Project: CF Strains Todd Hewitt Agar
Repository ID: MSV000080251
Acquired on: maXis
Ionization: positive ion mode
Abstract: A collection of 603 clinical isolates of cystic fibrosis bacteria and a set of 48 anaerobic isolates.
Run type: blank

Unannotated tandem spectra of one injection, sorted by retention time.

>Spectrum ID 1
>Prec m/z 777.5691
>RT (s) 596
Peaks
777.566,999
774.681,54
693.977,61
507.364,46
505.311,46
475.831,48
467.327,45
467.200,57
389.395,44
380.751,45
357.137,44
349.261,48
273.184,53
264.003,69
249.113,54
242.285,49
233.170,64
229.142,60
213.151,43
189.059,54
188.130,56
186.125,53
185.113,47
184.070,54
169.893,71
117.094,84
111.121,50
90.016,43

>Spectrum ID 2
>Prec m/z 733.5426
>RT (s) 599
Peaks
733.544,999
731.474,49
730.496,40
669.654,31
607.400,44
582.875,45
526.381,34
505.288,35
503.400,34
405.228,37
377.152,34
370.721,34
366.131,38
265.103,33
262.942,33
222.148,34
185.222,35
185.152,37
185.070,42
184.068,34
183.063,35
172.129,37
135.066,54
134.106,36
133.086,40
131.069,34
126.135,38
87.059,32

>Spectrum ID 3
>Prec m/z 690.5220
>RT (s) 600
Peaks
690.522,999
688.437,199
688.343,73
687.442,513
686.439,143
685.827,80
680.615,79
676.576,84
670.477,75
615.623,73
606.884,75
532.864,79
509.233,81
496.318,75
471.406,90
468.394,73
467.817,89
389.264,119
357.160,82
338.333,72
337.119,80
302.206,73
267.162,76
242.290,79
210.129,75
175.131,96
162.906,73
87.048,93

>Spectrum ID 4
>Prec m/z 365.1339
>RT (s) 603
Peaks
363.298,333
349.306,619
324.338,485
306.162,400
305.036,342
303.167,371
263.083,523
225.103,533
198.920,342
183.185,999
167.163,419
127.041,771
123.084,400
109.097,447
95.090,533
51.934,304

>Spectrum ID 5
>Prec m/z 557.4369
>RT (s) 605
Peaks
557.437,999
555.198,42
554.423,60
546.111,47
536.523,47
515.315,52
500.443,45
463.382,48
430.386,57
416.053,57
415.279,40
393.872,41
357.141,44
339.277,45
297.291,43
284.818,43
282.829,63
271.177,47
257.270,53
252.996,43
246.103,44
224.064,52
200.114,52
175.131,58
175.031,44
140.119,47
87.044,57
82.945,47

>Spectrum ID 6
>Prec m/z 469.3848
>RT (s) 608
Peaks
469.384,999
467.538,100
467.393,72
467.307,86
467.207,100
467.114,79
466.547,141
451.232,73
439.007,75
404.383,97
359.146,76
356.195,75
318.791,75
312.090,85
311.288,97
299.234,75
272.140,88
270.277,72
242.955,98
241.241,103
237.988,67
219.033,82
212.235,149
198.962,75
184.889,72
181.156,83
152.112,97
134.100,101

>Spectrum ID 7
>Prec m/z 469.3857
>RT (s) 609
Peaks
469.383,999
467.538,35
467.314,42
467.203,44
467.104,45
466.563,36
466.528,63
439.169,39
425.238,40
408.420,34
401.193,38
346.344,42
321.740,39
316.725,34
296.305,35
295.143,40
283.254,39
270.244,38
254.252,35
246.921,49
242.954,85
238.016,40
212.244,35
201.212,38
198.967,75
172.116,35
133.087,44
109.106,44

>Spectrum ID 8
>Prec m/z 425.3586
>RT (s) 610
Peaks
425.356,999
423.363,69
423.191,97
421.712,114
390.353,94
389.254,70
380.417,81
375.159,70
352.195,67
344.146,83
343.273,78
325.226,89
324.319,66
312.202,86
284.268,70
282.936,72
256.203,75
254.250,69
252.112,81
208.961,86
165.090,81
163.144,101
159.115,84
157.192,87
137.093,66
135.115,98
121.118,69
105.074,76

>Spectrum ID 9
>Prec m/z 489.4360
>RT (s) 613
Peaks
489.433,999
487.507,130
487.395,130
487.356,173
486.382,219
486.349,135
483.141,148
455.958,114
434.309,105
418.400,135
405.281,98
381.798,116
363.793,146
354.816,98
345.187,103
344.818,100
324.105,103
318.788,112
270.241,119
249.226,123
239.145,130
229.109,112
213.032,132
191.092,105
187.142,96
161.094,171
151.094,112
149.133,100

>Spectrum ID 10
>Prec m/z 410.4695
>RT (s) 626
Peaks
410.473,999
408.380,200
408.332,91
408.304,102
408.244,72
396.429,84
381.166,118
352.360,107
343.236,144
275.053,109
263.235,135
242.286,214
240.269,163
228.232,135
226.950,114
215.001,102
214.255,67
184.225,72
181.949,98
177.091,116
172.111,128
140.117,118
130.154,79
119.007,100
111.119,193
109.029,123
97.099,86
95.088,139

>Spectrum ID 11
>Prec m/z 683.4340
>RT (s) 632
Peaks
683.437,999
680.984,250
679.453,478
552.321,379
545.340,250
525.903,276
513.247,267
495.268,542
488.324,271
422.088,297
394.255,293
380.736,366
372.338,250
371.236,431
366.142,258
358.247,267
351.225,271
337.216,297
305.707,245
272.153,271
263.155,258
258.164,284
214.133,327
200.122,284
177.899,357
175.133,258
174.012,271
169.195,271

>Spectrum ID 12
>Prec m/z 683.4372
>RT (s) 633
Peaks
683.434,999
663.447,294
553.855,261
525.315,249
495.838,253
495.266,290
487.315,261
437.222,261
429.283,253
399.237,249
381.244,285
380.236,253
371.165,290
351.730,273
332.215,249
331.210,273
327.734,339
313.199,457
233.173,355
215.141,310
186.128,550
139.112,253
135.101,269
133.086,290
115.076,339
108.086,261
89.063,273
87.044,440

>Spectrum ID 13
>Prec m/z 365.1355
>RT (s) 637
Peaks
363.322,464
363.250,605
363.161,999
352.386,422
349.323,605
324.327,872
295.235,886
285.295,478
284.299,689
275.301,703
245.188,464
184.895,464
184.192,900
183.186,816
181.172,703
157.085,844
152.088,788
139.079,408
105.074,859
88.077,971

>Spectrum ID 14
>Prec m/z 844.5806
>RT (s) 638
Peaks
844.572,689
842.623,295
842.113,224
841.634,239
715.466,189
543.875,189
487.332,197
407.305,191
389.268,218
360.266,189
349.257,215
331.222,377
302.203,613
291.216,466
273.183,404
264.181,224
245.160,191
244.164,480
243.162,227
235.163,250
233.172,881
215.143,412
200.118,183
186.122,999
175.133,822
158.109,218
157.102,227
117.093,545

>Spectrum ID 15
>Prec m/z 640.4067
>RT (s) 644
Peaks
638.619,673
638.541,595
638.367,673
638.289,673
637.356,628
620.437,572
597.453,763
548.655,617
496.453,595
487.331,640
429.288,584
427.015,786
415.250,595
367.109,662
357.152,965
354.340,662
331.208,606
315.290,584
302.203,584
242.286,662
239.152,572
233.172,999
223.130,673
214.154,584
175.128,584
173.150,730
117.091,886
89.063,774

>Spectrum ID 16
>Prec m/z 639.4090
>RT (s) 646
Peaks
639.407,999
621.517,123
613.411,145
580.211,116
499.408,110
467.214,112
427.106,142
354.326,138
342.129,138
329.189,134
311.298,228
299.290,112
284.265,125
283.262,191
264.188,140
251.119,125
233.174,107
209.122,123
208.114,112
200.164,134
198.962,173
188.046,107
187.156,127
186.124,145
136.078,127
133.098,110
117.089,147
102.064,129

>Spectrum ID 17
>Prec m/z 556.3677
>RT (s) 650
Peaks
554.547,220
554.363,999
553.841,220
553.312,369
513.382,234
511.461,216
499.381,306
472.266,320
471.328,292
421.243,239
415.141,243
409.426,266
408.256,270
385.342,203
363.238,252
327.201,220
302.161,216
291.239,216
290.083,257
242.276,234
233.174,211
225.118,292
201.110,257
163.139,216
149.027,203
133.088,220
107.967,266
87.044,239

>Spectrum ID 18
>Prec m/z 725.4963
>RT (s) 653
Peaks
723.492,567
722.490,348
721.487,363
686.437,716
686.076,318
685.423,999
677.444,318
652.638,388
558.886,323
326.231,303
295.864,323
291.245,338
287.189,308
276.856,398
273.223,293
261.172,298
229.152,288
222.973,298
215.152,358
214.133,288
206.137,412
200.114,701
157.126,338
157.102,288
121.063,328
117.090,418
89.063,303
87.054,283

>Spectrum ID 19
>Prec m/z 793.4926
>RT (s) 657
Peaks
793.491,999
789.565,153
760.045,175
666.557,156
631.474,165
627.538,165
589.866,150
541.397,175
506.255,175
458.066,175
450.246,187
449.242,169
445.261,232
442.999,180
429.278,196
413.325,160
374.309,156
320.949,187
281.837,184
269.872,160
242.011,153
221.133,196
184.072,160
175.131,202
158.093,217
149.063,171
99.079,175
89.894,187

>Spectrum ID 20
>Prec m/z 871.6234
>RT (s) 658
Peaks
871.630,225
867.653,271
797.561,202
717.541,179
631.423,199
613.421,193
391.391,188
388.753,254
357.769,188
331.216,219
313.190,214
309.227,199
302.697,185
287.195,413
273.184,329
271.206,222
244.162,193
243.153,214
233.180,367
215.145,500
200.119,315
189.778,219
186.123,300
176.133,289
175.132,999
158.106,196
117.092,745
115.079,326

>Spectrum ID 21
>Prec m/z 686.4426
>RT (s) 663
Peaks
686.435,849
684.445,642
683.526,301
683.435,999
468.196,233
467.328,323
423.273,240
407.842,289
389.257,240
380.736,240
332.886,252
327.201,237
316.205,304
306.204,255
292.237,240
289.193,289
273.186,248
267.175,233
233.170,237
215.147,248
203.124,301
186.121,248
175.137,240
157.105,447
137.105,267
117.092,492
87.045,229
81.073,289

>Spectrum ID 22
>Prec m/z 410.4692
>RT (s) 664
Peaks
410.471,999
408.372,61
395.405,75
370.732,86
364.102,60
361.236,71
359.003,71
342.975,113
309.161,81
291.900,81
277.184,119
267.097,100
243.287,175
242.289,225
240.260,85
223.097,85
214.248,204
212.241,110
184.975,100
171.217,50
161.019,96
158.196,90
157.083,71
152.036,60
109.099,94
100.113,90

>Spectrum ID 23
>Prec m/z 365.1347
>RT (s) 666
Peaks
349.318,637
330.257,362
256.260,898
243.187,796
243.100,854
241.905,449
222.148,956
200.077,999
144.134,840
134.999,825
119.085,753
99.081,840
95.084,854

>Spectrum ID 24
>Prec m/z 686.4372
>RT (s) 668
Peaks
686.437,999
684.453,386
684.439,407
683.432,540
603.901,200
519.259,180
481.298,195
473.285,177
439.278,174
417.221,177
409.285,195
380.747,230
353.170,180
330.239,215
315.220,183
282.214,195
273.184,242
236.164,180
229.139,189
228.814,203
215.149,233
203.120,189
195.973,171
186.121,186
175.131,183
157.124,180
89.053,215
87.044,224

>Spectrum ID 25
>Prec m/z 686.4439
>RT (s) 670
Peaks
686.437,999
684.572,270
684.516,246
684.437,273
683.949,208
683.437,417
603.419,211
505.866,176
451.102,187
430.308,190
374.255,259
351.186,243
331.233,182
325.223,203
302.196,179
291.216,184
283.257,249
273.186,187
264.185,206
244.167,171
233.177,291
222.137,182
214.136,214
209.139,176
195.798,168
186.127,315
176.134,179
175.135,393

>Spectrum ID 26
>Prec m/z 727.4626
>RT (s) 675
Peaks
727.464,999
725.488,266
724.817,293
712.581,201
711.679,242
686.435,355
685.434,528
582.391,194
505.315,283
476.907,235
363.003,222
321.330,211
311.296,262
311.212,211
271.108,201
248.156,245
244.171,218
237.161,252
233.210,194
233.173,379
215.164,191
205.139,188
185.140,269
156.983,188
113.063,191
99.081,201
89.061,211
53.067,188

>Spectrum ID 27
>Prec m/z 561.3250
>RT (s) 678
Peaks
561.318,999
559.611,117
559.518,716
559.388,582
559.321,160
559.008,144
558.566,115
537.652,132
515.320,237
503.565,120
495.161,127
444.506,120
444.330,117
404.285,168
377.314,117
332.142,125
309.843,163
309.283,113
295.361,137
295.218,125
282.276,137
273.168,108
232.998,129
175.073,129
168.084,113
137.058,110
133.084,127
117.089,110

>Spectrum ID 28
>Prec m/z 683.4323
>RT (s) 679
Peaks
683.433,999
664.432,157
608.401,179
551.338,187
549.270,155
548.329,174
545.405,141
525.857,185
488.336,171
480.884,190
429.277,176
393.738,147
390.306,138
387.930,141
372.246,141
318.092,147
303.282,179
301.167,144
291.221,187
268.261,166
265.164,138
223.059,160
213.087,149
189.116,179
168.074,190
163.150,182
117.089,329
113.061,160

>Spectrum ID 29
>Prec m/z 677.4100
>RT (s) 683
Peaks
677.406,999
675.447,202
674.551,123
661.434,114
652.969,131
632.398,117
610.259,139
607.382,270
595.378,119
566.086,121
495.265,127
467.324,114
467.190,117
439.162,131
417.376,117
373.170,131
356.222,125
350.218,135
326.238,127
291.218,152
208.898,119
199.128,114
190.036,110
175.136,133
159.112,114
133.088,281
100.041,144
95.088,156

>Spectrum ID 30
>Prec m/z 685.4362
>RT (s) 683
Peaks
685.436,999
683.587,151
683.435,513
682.519,119
606.450,139
554.871,107
541.138,123
533.048,111
518.345,166
505.361,119
436.114,115
381.978,123
353.836,125
350.884,107
319.214,172
286.051,107
233.175,113
223.083,119
186.127,121
175.134,153
173.174,125
166.132,119
157.100,155
133.085,109
123.119,123
123.042,139
117.094,137
99.079,109
